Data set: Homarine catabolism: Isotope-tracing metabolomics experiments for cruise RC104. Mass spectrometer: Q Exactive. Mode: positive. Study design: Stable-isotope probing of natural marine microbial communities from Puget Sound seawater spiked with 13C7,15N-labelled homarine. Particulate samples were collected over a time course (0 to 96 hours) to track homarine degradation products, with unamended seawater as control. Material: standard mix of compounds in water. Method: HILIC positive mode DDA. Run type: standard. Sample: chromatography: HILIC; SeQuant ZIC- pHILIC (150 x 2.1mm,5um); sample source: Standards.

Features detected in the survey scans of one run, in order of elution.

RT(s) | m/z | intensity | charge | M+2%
1263 | 158.1539 | 1.1e4 | - | -
1263 | 241.0224 | 8.5e3 | - | -
1263 | 244.0236 | 8.4e3 | - | -
1263 | 126.0204 | 7.8e3 | - | -
1263 | 343.2952 | 7.2e3 | - | -
1263 | 103.5524 | 7.0e3 | - | -
1264 | 111.5410 | 1.1e4 | - | -
1264 | 95.0859 | 1.0e4 | - | -
1264 | 141.0222 | 7.8e3 | - | -
1265 | 97.0846 | 1.3e4 | - | -
1265 | 186.0542 | 1.2e4 | - | -
1265 | 101.0349 | 1.0e4 | - | -
1265 | 125.1074 | 8.6e3 | - | -
1265 | 303.9587 | 8.1e3 | - | -
1267 | 165.0120 | 1.4e4 | - | -
1267 | 159.0303 | 1.4e4 | - | -
1268 | 142.0480 | 2.4e4 | - | -
1268 | 243.0163 | 1.3e4 | - | -
1268 | 152.0363 | 6.8e3 | - | -
1268 | 257.9620 | 6.6e3 | - | -
1269 | 122.6884 | 2.1e4 | - | -
1269 | 394.0065 | 1.4e4 | - | -
1269 | 163.5249 | 1.3e4 | - | -
1269 | 229.0721 | 1.3e4 | - | -
1269 | 164.6113 | 1.2e4 | - | -
1269 | 628.9078 | 1.2e4 | - | -
1269 | 409.9839 | 1.0e4 | - | -
1269 | 280.9987 | 9.7e3 | - | -
1269 | 181.9942 | 6.5e3 | - | -
1271 | 329.9784 | 9.7e3 | - | -
1271 | 225.9840 | 9.6e3 | - | -
1271 | 182.0278 | 8.8e3 | - | -
1271 | 256.9755 | 8.3e3 | - | -
1272 | 272.1424 | 2.2e4 | - | -
1272 | 240.9854 | 8.5e3 | - | -
1273 | 112.0508 | 1.0e4 | - | -
1273 | 201.0206 | 8.8e3 | - | -
1273 | 524.8967 | 8.7e3 | - | -
1273 | 285.9884 | 7.5e3 | - | -
1275 | 375.1160 | 1.1e4 | - | -
1275 | 245.0197 | 9.5e3 | - | -
1275 | 300.9653 | 9.0e3 | - | -
1275 | 145.0189 | 8.6e3 | - | -
1276 | 66.0345 | 1.4e4 | - | -
1276 | 212.9382 | 1.3e4 | - | -
1276 | 101.0533 | 1.1e4 | - | -
1276 | 181.9387 | 6.9e3 | - | -
1276 | 255.9623 | 6.7e3 | - | -
1278 | 280.0019 | 9.8e3 | - | -
1278 | 142.0037 | 8.7e3 | - | -
1278 | 253.9521 | 7.4e3 | - | -
1278 | 413.9964 | 7.3e3 | - | -
1279 | 149.1172 | 9.8e3 | - | -
1279 | 151.1310 | 9.0e3 | - | -
1279 | 158.9861 | 8.6e3 | - | -
1280 | 138.9688 | 1.1e4 | - | -
1280 | 161.1072 | 8.9e3 | - | -
1282 | 114.1046 | 1.2e4 | - | -
1282 | 257.1527 | 9.4e3 | - | -
1283 | 142.0480 | 2.4e4 | - | -
1283 | 497.9184 | 1.5e4 | - | -
1283 | 352.2591 | 1.1e4 | - | -
1283 | 208.0735 | 9.6e3 | - | -
1283 | 343.2952 | 8.7e3 | - | -
1283 | 62.9825 | 7.5e3 | - | -
1285 | 224.0548 | 1.4e4 | - | -
1285 | 136.9708 | 1.3e4 | - | -
1285 | 73.0785 | 8.9e3 | - | -
1285 | 192.0617 | 8.0e3 | - | -
1285 | 109.1015 | 7.8e3 | - | -
1286 | 123.0657 | 1.7e4 | - | -
1286 | 123.1124 | 1.2e4 | - | -
1286 | 237.0008 | 1.0e4 | - | -
1286 | 336.1224 | 7.7e3 | - | -
1286 | 201.0206 | 7.6e3 | - | -
1286 | 332.2794 | 6.8e3 | - | -
1287 | 119.0397 | 3.3e4 | - | -
1287 | 199.1692 | 1.3e4 | - | -
1287 | 109.0763 | 9.0e3 | - | -
1287 | 236.9532 | 8.6e3 | - | -
1287 | 122.9684 | 8.5e3 | - | -
1287 | 154.0049 | 8.5e3 | - | -
1287 | 245.0197 | 8.1e3 | - | -
1287 | 124.0968 | 8.0e3 | - | -
1287 | 559.9191 | 6.8e3 | - | -
1289 | 179.0637 | 1.0e4 | - | -
1289 | 102.0134 | 7.3e3 | - | -
1291 | 223.0964 | 2.1e4 | - | -
1291 | 164.6111 | 1.4e4 | - | -
1291 | 241.0225 | 1.2e4 | - | -
1291 | 161.0406 | 1.0e4 | - | -
1291 | 254.9655 | 8.7e3 | - | -
1293 | 133.0972 | 1.9e4 | - | -
1293 | 88.0891 | 9.0e3 | - | -
1293 | 525.8928 | 8.7e3 | - | -
1293 | 268.9771 | 8.2e3 | - | -
1293 | 141.0065 | 7.8e3 | - | -
1294 | 324.2166 | 1.1e4 | - | -
1294 | 89.0602 | 9.7e3 | - | -
1296 | 664.8621 | 7.6e3 | - | -
1296 | 142.0644 | 7.3e3 | - | -
1297 | 99.0557 | 1.1e4 | - | -
1298 | 225.0373 | 1.4e4 | - | -
1298 | 202.0396 | 1.0e4 | - | -
1300 | 416.9778 | 1.2e4 | - | -
1300 | 142.0037 | 9.9e3 | - | -
1300 | 240.9855 | 9.8e3 | - | -
1300 | 346.9496 | 9.5e3 | - | -
1300 | 182.0277 | 8.5e3 | - | -
1300 | 100.0509 | 8.3e3 | - | -
1301 | 115.0602 | 2.2e4 | - | -
1301 | 319.1144 | 1.7e4 | - | -
1301 | 544.9376 | 1.3e4 | - | -
1301 | 225.9839 | 1.1e4 | - | -
1301 | 162.1276 | 9.2e3 | - | -
1301 | 256.9754 | 8.9e3 | - | -
1301 | 358.2008 | 7.9e3 | - | -
1302 | 239.9639 | 2.0e4 | - | -
1302 | 178.1226 | 1.1e4 | - | -
1302 | 343.2953 | 9.6e3 | - | -
1304 | 142.0478 | 1.9e4 | - | -
1304 | 269.9737 | 1.2e4 | - | -
1304 | 74.0341 | 1.0e4 | - | -
1304 | 285.9886 | 8.1e3 | - | -
1304 | 159.9746 | 7.6e3 | - | -
1304 | 122.9131 | 7.2e3 | - | -
1305 | 123.3937 | 2.2e4 | - | -
1305 | 163.5250 | 1.4e4 | - | -
1305 | 167.0127 | 1.3e4 | - | -
1305 | 240.0141 | 1.1e4 | - | -
1305 | 73.0774 | 8.6e3 | - | -
1305 | 187.1262 | 7.2e3 | - | -
1307 | 103.5523 | 1.2e4 | - | -
1307 | 241.1544 | 1.1e4 | - | -
1307 | 126.0204 | 1.1e4 | - | -
1307 | 648.8845 | 1.0e4 | - | -
1307 | 147.0916 | 8.2e3 | - | -
1307 | 109.0763 | 7.6e3 | - | -
1307 | 90.0554 | 6.9e3 | - | -
1308 | 319.1148 | 1.2e4 | - | -
1308 | 104.1073 | 9.9e3 | - | -
1308 | 62.9824 | 9.4e3 | - | -
1308 | 88.0889 | 8.6e3 | - | -
1308 | 123.1124 | 8.0e3 | - | -
1308 | 152.1281 | 7.6e3 | - | -
1309 | 142.0479 | 2.2e4 | - | -
1309 | 99.9710 | 1.3e4 | - | -
1309 | 747.8305 | 1.1e4 | - | -
1309 | 155.1065 | 7.3e3 | - | -
1310 | 229.9497 | 1.3e4 | - | -
1310 | 315.9986 | 1.3e4 | - | -
1310 | 161.1072 | 1.0e4 | - | -
1310 | 165.0120 | 8.8e3 | - | -
1310 | 208.0737 | 7.9e3 | - | -
1310 | 114.0664 | 6.8e3 | - | -
1312 | 301.9517 | 1.3e4 | - | -
1312 | 313.1432 | 1.1e4 | - | -
1312 | 390.9393 | 1.0e4 | - | -
1313 | 93.0407 | 1.2e4 | - | -
1313 | 209.0700 | 1.1e4 | - | -
1313 | 226.0529 | 1.0e4 | - | -
1313 | 524.8960 | 9.8e3 | - | -
1313 | 198.0549 | 9.6e3 | - | -
1313 | 153.0505 | 8.7e3 | - | -
1313 | 97.0013 | 7.9e3 | - | -
1313 | 73.0654 | 7.5e3 | - | -
1313 | 604.8955 | 7.3e3 | - | -
1313 | 108.0574 | 7.0e3 | - | -
1315 | 232.1139 | 8.3e3 | - | -
1315 | 192.0617 | 8.2e3 | - | -
1315 | 259.0082 | 7.8e3 | - | -
1316 | 436.3419 | 2.2e4 | - | -
1316 | 125.1074 | 1.1e4 | - | -
1316 | 212.9383 | 1.1e4 | - | -
1316 | 158.9861 | 8.2e3 | - | -
1316 | 336.1224 | 7.7e3 | - | -
1316 | 329.9790 | 7.6e3 | - | -
1317 | 109.1015 | 1.0e4 | - | -
1317 | 300.9653 | 9.3e3 | - | -
1317 | 316.9948 | 8.4e3 | - | -
1318 | 123.0073 | 2.7e4 | - | -
1318 | 90.0555 | 9.7e3 | - | -
1318 | 117.0661 | 8.7e3 | - | -
1318 | 179.0637 | 7.1e3 | - | -
1318 | 197.9948 | 6.6e3 | - | -
1320 | 418.9516 | 1.1e4 | - | -
1320 | 112.0507 | 1.1e4 | - | -
1320 | 164.1056 | 9.0e3 | - | -
1320 | 223.0580 | 8.9e3 | - | -
1320 | 269.9738 | 8.3e3 | - | -
1320 | 126.0204 | 8.1e3 | - | -
1320 | 194.0775 | 7.4e3 | - | -
1321 | 409.9839 | 1.0e4 | - | -
1321 | 470.9377 | 7.9e3 | - | -
1321 | 122.9683 | 7.8e3 | - | -
1321 | 140.0168 | 7.4e3 | - | -
1322 | 123.1123 | 1.7e4 | - | -
1322 | 226.0341 | 1.2e4 | - | -
1322 | 280.0018 | 8.9e3 | - | -
1322 | 155.0665 | 7.7e3 | - | -
